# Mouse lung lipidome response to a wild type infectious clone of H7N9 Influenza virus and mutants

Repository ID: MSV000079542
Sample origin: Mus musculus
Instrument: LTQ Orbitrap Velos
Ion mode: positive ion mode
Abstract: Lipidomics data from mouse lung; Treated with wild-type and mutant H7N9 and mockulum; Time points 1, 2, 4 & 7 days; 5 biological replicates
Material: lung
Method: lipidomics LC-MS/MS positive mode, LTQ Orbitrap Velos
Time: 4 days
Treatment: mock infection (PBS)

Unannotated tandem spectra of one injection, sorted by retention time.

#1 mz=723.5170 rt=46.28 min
184.0731,100 540.4744,77 664.4674,28 185.0767,27 186.0780,12 146.9814,11 148.9982,9 424.0759,5 633.2256,5 574.0245,5 507.0014,5 531.2501,5 276.7417,5 171.8967,5

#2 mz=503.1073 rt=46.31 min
149.0450,100 299.0620,74 281.0513,56 344.9766,46 167.0555,21 221.0843,17 326.9661,13 359.0285,9 147.0656,9 239.0948,7 341.0184,7 415.0375,6 283.0310,4 324.9875,3

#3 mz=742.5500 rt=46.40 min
697.3661,100 683.5620,74 601.6392,57 184.0437,39 724.5468,31 649.6013,20 725.5721,13 698.1542,8 684.5321,8 682.6588,7 648.5660,5 679.5582,5 644.6291,5 706.8890,4

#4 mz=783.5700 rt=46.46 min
183.9857,100 584.6516,88 765.6522,64 642.6498,51 682.6356,33 724.6321,31 611.6187,27 583.6720,22 709.4866,22 510.5731,19 599.6012,18 471.2759,17 723.4891,15 671.5861,13

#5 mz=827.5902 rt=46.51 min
102.0552,100 184.0733,13 279.2685,10 644.4722,5 95.0857,4 121.1014,4 146.9820,3 324.2905,3 643.4707,3 135.1170,2 305.9809,2 109.1012,2 93.0701,2 107.0858,2

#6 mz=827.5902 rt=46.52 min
583.5283,100 542.3073,34 782.4921,33 324.2512,27 361.2540,13 768.5271,10 767.5183,9 809.5902,8 496.3045,7 584.2325,4 441.2372,4 269.1629,2 808.8732,2

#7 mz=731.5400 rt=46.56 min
183.9907,100 184.9720,15 668.1519,11 654.0681,3 713.5831,2

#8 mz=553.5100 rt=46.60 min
239.1966,100 240.1771,99 241.1744,21 123.0612,14 137.0748,12 222.1957,11 221.1584,11 138.0521,7 151.0723,6 165.1213,6 125.0688,6 152.0576,5 124.0652,5 296.2891,4

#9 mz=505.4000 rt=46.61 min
282.9899,100 487.3206,82 460.3239,78 281.0865,75 282.0917,44 417.0282,36 488.1889,20 469.4563,19 489.0690,17 442.3175,13 445.2721,10 223.0905,10 447.2491,10 343.0261,10

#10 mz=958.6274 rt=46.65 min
653.7231,100 651.6136,24 652.8843,18 922.6395,13 940.6899,11 898.7272,10 913.5060,7 877.6053,6 941.5627,6 876.5717,6 654.4471,6 599.6987,5 611.3049,5 698.7589,4

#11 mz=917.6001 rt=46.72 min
799.6343,100 195.0105,95 899.4226,57 629.6846,42 219.1580,39 470.3172,30 743.4525,29 564.3511,27 857.6754,25 686.3882,24 469.3961,23 742.4176,23 362.1857,21 346.1880,18

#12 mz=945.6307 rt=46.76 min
624.4644,100 279.1370,41 362.1177,31 219.2039,21 261.1037,17 799.5854,15 725.5416,14 564.2595,10 783.7124,9 787.4910,9 770.6859,7 826.6058,7 927.6656,7 885.7609,5

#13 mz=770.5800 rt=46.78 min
599.5146,100 553.5289,61 552.5627,20 551.5217,10 313.2277,3 600.5327,2

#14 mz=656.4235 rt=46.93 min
499.2398,100 555.3022,65 611.3646,15 443.1772,5

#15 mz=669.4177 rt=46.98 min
432.1013,100 611.4483,65 564.2106,60 474.1555,42 624.4666,41 504.0692,36 431.0211,31 563.3500,24 473.2074,24 651.4265,23 415.9944,20 613.3921,18 522.0371,15 650.4825,14

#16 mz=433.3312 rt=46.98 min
98.9843,100 149.0233,39 210.9499,17 208.9531,13 363.0228,2 239.0002,2

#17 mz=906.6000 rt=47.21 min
848.6107,100 429.1168,93 888.7565,67 601.6222,56 355.0764,54 430.1947,28 341.1353,28 843.7605,28 861.6619,21 889.8472,21 280.9468,17 887.9784,15 846.4839,15 607.5140,14

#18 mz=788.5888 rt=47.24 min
603.5515,100 183.9847,25 770.5579,15 730.4823,13 616.4403,8 647.5280,6 593.1860,3 732.4993,3 771.5800,3 604.3442,3 577.5802,2

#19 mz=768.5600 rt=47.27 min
551.5031,100 184.0733,24 313.2739,12 239.2367,3 109.1011,3 95.0857,2

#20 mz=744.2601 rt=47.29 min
184.0733,100 355.0700,19 359.0303,13 341.0175,11 237.0788,11 285.0091,9 185.0772,4 137.1350,4 299.0569,4 560.5044,3 533.8142,3 579.9930,3 580.2284,3 522.0251,3

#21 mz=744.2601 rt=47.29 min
429.0890,100 445.1254,38 681.2214,32 667.2076,32 355.0836,27 371.0976,24 281.0415,7 651.1702,6 519.1678,5 341.0335,5 297.0670,5 666.4480,5 684.5209,3 429.9749,2

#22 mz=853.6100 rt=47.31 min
609.5665,100 808.5491,28 542.3881,17 350.3024,15 324.3755,11 568.2845,10 361.2874,9 387.3170,7 522.4374,4 496.4214,3 268.9955,3 790.5868,2 835.7805,2 610.5670,2

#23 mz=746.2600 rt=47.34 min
431.1012,100 575.5609,95 683.2028,61 669.1954,54 447.1299,52 429.0757,42 430.1306,39 373.0785,22 446.0933,22 355.0558,21 445.0359,21 668.5725,19 184.0290,16 357.0778,16

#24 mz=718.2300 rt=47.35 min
669.0477,100 683.1929,58 431.0787,52 447.1338,25 429.1158,24 430.0674,22 445.1034,14 355.1652,10 653.2867,10 357.0974,9 373.1881,9 371.1025,9 446.1389,8 667.3406,5

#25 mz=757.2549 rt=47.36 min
183.9814,100 697.5385,40 698.5522,28 185.0247,23 738.5499,12 739.6987,11 574.5935,7 712.6025,7 186.1438,5 721.6384,5 516.2688,5 551.6042,4 681.4895,4 684.4911,3

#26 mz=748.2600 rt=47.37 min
671.2169,100 433.0866,98 431.0830,98 685.2104,91 432.0746,71 576.5332,66 184.0879,53 577.6489,46 447.1588,44 430.0744,36 448.1163,33 449.1918,30 357.0404,26 373.1123,24

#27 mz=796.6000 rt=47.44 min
579.5614,100 578.6547,33 577.6431,18 625.5909,13 580.2474,6

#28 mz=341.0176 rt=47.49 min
324.9678,100 285.2309,33 323.2849,20 267.1567,20 325.9000,11 109.0735,11 123.1157,10 111.0816,9 249.2599,7 137.1610,7 151.1122,5 265.3001,5 85.1090,5 305.3072,4

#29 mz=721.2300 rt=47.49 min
721.2255,100 184.0247,84 672.0370,21 184.9966,17 702.6183,12 686.2683,11 703.6295,9 432.0767,7 433.1094,6 448.1278,5 431.0741,5 434.1290,5 450.0913,3 449.1565,2

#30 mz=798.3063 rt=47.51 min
580.5673,100 579.5645,48 578.5677,43 626.5833,33 603.5903,25 581.5612,21 627.5608,11 625.3770,8 577.5377,8 780.6107,6 613.6108,5 779.6077,5 184.0915,4 553.6077,3
